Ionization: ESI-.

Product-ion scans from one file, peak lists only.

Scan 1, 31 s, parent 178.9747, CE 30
(90.9955 429); (96.8624 45); (122.9563 47); (134.9852 1000); (150.9510 152); (178.9749 171)

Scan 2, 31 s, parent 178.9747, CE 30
(90.9955 422); (134.9852 1000); (178.9749 177)

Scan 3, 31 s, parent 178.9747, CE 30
(90.9954 416); (96.8605 49); (134.9853 1000); (178.9748 153)

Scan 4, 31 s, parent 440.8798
(440.8799 1000)

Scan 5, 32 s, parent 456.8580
(456.8586 1000)

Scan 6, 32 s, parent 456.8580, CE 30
(174.9536 931); (288.9359 1000)

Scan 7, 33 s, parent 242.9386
(242.9386 1000)

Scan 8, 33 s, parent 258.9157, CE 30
(96.8566 68); (96.8633 80); (118.9637 78); (146.9582 928); (174.9531 1000)

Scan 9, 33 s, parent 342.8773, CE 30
(146.9582 446); (174.9529 1000)

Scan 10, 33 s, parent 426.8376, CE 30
(72.3434 745); (96.8632 1000)

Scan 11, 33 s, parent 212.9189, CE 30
(96.8601 137); (128.9563 1000)

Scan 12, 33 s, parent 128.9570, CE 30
(72.4771 1000); (96.8568 860); (96.8635 671)

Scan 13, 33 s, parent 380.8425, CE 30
(96.8595 401); (128.9568 1000)

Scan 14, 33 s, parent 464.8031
(128.9571 1000); (130.9544 51); (212.9189 122); (296.8813 422); (298.8796 70); (380.8425 219); (464.8034 84)

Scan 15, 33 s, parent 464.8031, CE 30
(96.8602 615); (128.9569 1000)

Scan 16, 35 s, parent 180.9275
(143.0322 920); (144.0356 45); (161.0426 928); (162.0458 52); (165.0374 1000); (180.9276 401)

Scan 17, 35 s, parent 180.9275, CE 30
(78.9566 253); (96.9577 191); (96.9669 1000); (105.0167 207)

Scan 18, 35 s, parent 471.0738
(143.0322 121); (161.0426 122); (165.0374 131); (179.0536 1000); (180.0560 42); (180.9276 53); (471.0749 92)

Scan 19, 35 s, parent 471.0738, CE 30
(96.8610 370); (128.9565 1000); (302.8447 243); (341.1065 891)

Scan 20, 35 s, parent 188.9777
(128.9564 81); (135.0273 292); (143.0322 132); (158.9756 72); (161.0426 134); (165.0374 144); (174.9532 95); (179.0538 1000); (180.0562 42); (180.9274 48); (188.9778 41)

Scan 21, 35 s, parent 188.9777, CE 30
(105.0166 1000)

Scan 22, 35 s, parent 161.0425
(143.0322 992); (144.0356 48); (161.0426 1000)

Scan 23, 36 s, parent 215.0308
(135.0273 128); (165.0375 58); (195.0491 1000); (196.0515 56); (215.0308 332)

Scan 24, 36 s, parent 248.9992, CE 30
(105.0167 1000)

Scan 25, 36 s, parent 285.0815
(135.0273 128); (165.0375 58); (195.0491 1000); (196.0515 56); (215.0308 332); (217.0278 102); (285.0817 94)

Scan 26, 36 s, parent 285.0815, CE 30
(96.8599 42); (105.0166 1000)

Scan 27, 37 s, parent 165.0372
(132.0271 62); (135.0273 1000); (161.0423 89); (165.0372 453)

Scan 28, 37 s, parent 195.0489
(132.0271 8); (135.0273 128); (161.0423 11); (165.0375 58); (195.0491 1000)

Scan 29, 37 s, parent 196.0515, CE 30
(59.0117 75); (71.0114 45); (75.0062 587); (76.0096 274); (86.0304 69); (87.0065 91); (88.0095 109); (96.8582 98); (100.0094 131); (129.0161 158); (130.0196 585); (160.0300 47); (196.0521 1000)

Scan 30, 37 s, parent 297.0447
(226.9944 1000); (227.9969 57); (228.9902 245); (297.0450 497)

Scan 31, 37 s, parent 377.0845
(135.0273 128); (165.0375 58); (195.0491 1000); (196.0515 56); (215.0308 332); (217.0278 102); (377.0845 176)

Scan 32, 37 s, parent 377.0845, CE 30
(72.3918 364); (96.8585 717); (341.1062 770); (377.0834 1000)

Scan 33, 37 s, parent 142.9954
(129.0162 47); (132.0271 62); (133.0114 336); (135.0273 1000); (142.9957 135)

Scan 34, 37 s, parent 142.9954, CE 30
(53.0014 257); (71.0115 868); (85.0269 442); (87.0062 370); (112.9853 288); (124.9854 539); (142.9956 1000)

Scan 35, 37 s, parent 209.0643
(209.0644 1000)

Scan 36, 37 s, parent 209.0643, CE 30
(57.0325 173); (59.0116 110); (71.0114 116); (85.0269 579); (87.0061 281); (111.0061 78); (129.0163 463); (133.0114 137); (141.0164 69); (142.9958 201); (159.0273 80); (209.0643 1000)

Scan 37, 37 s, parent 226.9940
(209.0644 342); (210.0670 25); (226.9944 1000)

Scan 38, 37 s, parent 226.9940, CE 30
(57.0325 152); (71.0115 214); (83.0113 150); (96.8583 204); (99.0061 639); (111.0060 542); (112.9852 1000); (129.0161 207); (173.0057 340)

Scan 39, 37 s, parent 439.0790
(209.0644 228); (210.0670 17); (439.0808 1000)

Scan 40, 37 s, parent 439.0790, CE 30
(96.8598 87); (96.9574 1000); (96.9670 365)

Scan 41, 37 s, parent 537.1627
(195.0491 1000); (196.0515 56); (226.9944 66); (377.0849 176); (379.0816 43)

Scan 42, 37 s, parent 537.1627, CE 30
(195.0480 1000)

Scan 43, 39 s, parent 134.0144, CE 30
(71.0115 166); (72.0148 500); (72.9908 59); (73.9940 70); (90.0249 54); (116.0043 1000); (134.0147 167)

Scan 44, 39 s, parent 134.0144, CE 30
(71.0115 174); (72.0149 483); (72.9909 49); (73.9946 60); (90.0252 51); (96.8588 45); (116.0042 1000); (134.0148 219)

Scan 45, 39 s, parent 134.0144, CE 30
(71.0115 183); (72.0148 425); (72.9908 61); (73.9941 51); (90.0254 59); (96.8601 60); (116.0043 1000); (134.0151 212)

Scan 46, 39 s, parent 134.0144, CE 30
(71.0112 246); (72.0148 437); (116.0043 1000); (134.0148 194)

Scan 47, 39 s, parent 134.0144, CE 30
(72.0151 388); (116.0043 1000)

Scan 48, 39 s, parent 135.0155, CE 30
(59.0115 134); (71.0114 350); (72.9905 125); (73.0155 175); (75.0063 1000); (89.0217 80); (115.0008 147); (117.0050 688); (135.0157 156)

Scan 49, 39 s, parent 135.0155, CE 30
(71.0114 589); (72.9908 190); (73.0155 383); (75.0062 778); (96.8604 310); (115.0009 227); (117.0050 1000); (135.0162 218)

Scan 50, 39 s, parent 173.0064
(133.0119 1000); (173.0064 84)

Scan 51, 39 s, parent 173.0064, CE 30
(85.0269 152); (111.0060 1000); (154.9959 119); (173.0060 59)

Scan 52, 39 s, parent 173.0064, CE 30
(71.0115 64); (85.0269 128); (99.0060 40); (111.0061 1000); (112.9850 54); (142.9956 75); (154.9956 118); (173.0058 55)

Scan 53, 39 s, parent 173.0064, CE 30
(71.0115 58); (85.0269 155); (111.0061 1000); (142.9960 43); (154.9957 121); (173.0060 51)

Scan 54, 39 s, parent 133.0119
(133.0119 1000)

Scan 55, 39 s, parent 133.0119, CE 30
(71.0115 649); (72.9907 133); (89.0220 69); (115.0008 1000); (133.0116 197)

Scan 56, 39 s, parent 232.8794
(133.0119 1000); (173.0064 84); (191.0179 926); (192.0202 49)

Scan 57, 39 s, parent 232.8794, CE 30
(96.9574 1000); (115.9177 153); (116.9263 50)

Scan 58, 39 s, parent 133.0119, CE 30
(71.0117 737); (72.9908 107); (89.0219 58); (115.0011 1000); (133.0115 165)

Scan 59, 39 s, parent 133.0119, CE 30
(71.0115 686); (72.9905 112); (89.0216 67); (115.0009 1000); (133.0115 185)

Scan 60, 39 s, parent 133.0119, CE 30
(71.0116 617); (72.9909 112); (89.0216 65); (115.0009 1000); (133.0114 210)
